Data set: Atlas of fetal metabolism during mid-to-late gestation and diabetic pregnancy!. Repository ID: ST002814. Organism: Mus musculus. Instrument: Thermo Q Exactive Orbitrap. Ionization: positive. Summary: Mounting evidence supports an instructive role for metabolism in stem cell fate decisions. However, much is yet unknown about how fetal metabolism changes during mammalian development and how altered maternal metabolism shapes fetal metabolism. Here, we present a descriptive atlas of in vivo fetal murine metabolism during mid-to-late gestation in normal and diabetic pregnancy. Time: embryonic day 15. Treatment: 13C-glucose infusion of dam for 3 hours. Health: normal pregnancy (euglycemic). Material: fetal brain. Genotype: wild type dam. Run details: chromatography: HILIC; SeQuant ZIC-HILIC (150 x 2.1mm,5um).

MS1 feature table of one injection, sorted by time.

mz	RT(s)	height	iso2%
219.1084	756	4.8e4	-
518.1718	756	3.1e4	-
130.0975	756	3.0e4	-
179.1317	756	3.0e4	-
125.0379	756	2.0e4	-
382.0141	756	1.9e4	-
238.1795	756	1.0e4	-
147.1684	756	8.7e3	-
246.2425	756	8.1e3	-
128.1070	756	7.9e3	-
300.2013	756	7.4e3	-
175.1818	760	1.9e5	-
175.1109	760	1.8e5	-
158.0923	760	1.6e5	-
175.1250	760	1.1e5	-
178.1287	760	8.5e4	-
175.1088	760	8.0e4	-
175.0863	760	6.1e4	-
175.0978	760	4.0e4	-
253.0959	760	2.3e4	-
213.0744	760	1.6e4	-
391.0516	760	1.5e4	-
212.1143	760	1.1e4	-
240.1121	760	9.5e3	-
192.1594	760	7.6e3	-
192.1672	760	7.4e3	-
165.1020	760	6.2e3	-
219.0825	763	6.9e4	-
238.1144	763	6.3e4	-
237.0806	763	3.3e4	-
254.0919	763	3.1e4	-
349.2298	763	2.1e4	-
295.0772	763	1.9e4	-
371.2118	763	1.3e4	-
330.0723	763	1.0e4	-
295.1184	763	1.0e4	-
73.0634	763	9.8e3	-
317.0590	763	9.7e3	-
179.0903	763	9.6e3	-
224.1280	763	8.6e3	-
259.0747	763	8.6e3	-
118.0521	763	8.5e3	-
176.0544	763	7.7e3	-
240.1703	763	6.0e3	-
180.0442	766	4.5e4	-
317.0465	766	1.0e4	-
235.0562	766	9.9e3	-
137.9802	766	7.8e3	-
354.0351	766	7.7e3	-
151.0865	766	7.4e3	-
164.1283	766	7.0e3	-
200.1279	766	6.8e3	-
174.1489	766	5.4e3	-
164.0667	770	2.3e5	16
123.0404	770	1.5e5	-
139.0178	770	1.5e5	-
275.0904	770	2.5e4	-
175.0607	770	2.1e4	-
217.9498	770	1.9e4	-
212.0514	770	1.7e4	-
221.0168	770	1.2e4	-
290.0340	770	1.2e4	-
175.0819	770	9.2e3	-
160.1330	770	9.0e3	-
392.2866	770	8.0e3	-
180.1017	770	6.8e3	-
178.9860	770	6.6e3	-
217.0817	770	6.6e3	-
198.0073	770	5.6e3	-
196.0392	770	5.3e3	-
201.9726	773	2.0e4	-
180.0616	773	1.4e4	-
82.0143	773	1.1e4	-
164.0082	773	9.7e3	-
396.9134	773	7.1e3	-
260.0101	773	6.8e3	-
83.0609	773	6.8e3	-
203.2229	773	6.3e3	-
274.2734	773	5.6e3	-
180.9039	773	5.5e3	-
252.1628	777	2.5e4	-
118.0509	777	7.8e3	-
176.9614	777	7.8e3	-
205.0041	777	7.7e3	-
332.0530	777	6.4e3	-
244.9328	777	5.4e3	-
153.0908	777	5.2e3	-
189.1244	780	2.4e4	-
274.0564	780	2.0e4	-
218.9839	780	2.0e4	-
223.9540	780	1.7e4	-
189.1225	780	1.3e4	-
312.9996	780	1.1e4	-
223.9861	780	9.2e3	-
313.9827	780	7.0e3	-
244.0331	780	6.8e3	-
216.1229	780	6.3e3	-
299.3049	780	4.8e3	-
190.1316	784	6.2e4	-
203.0064	784	4.1e4	-
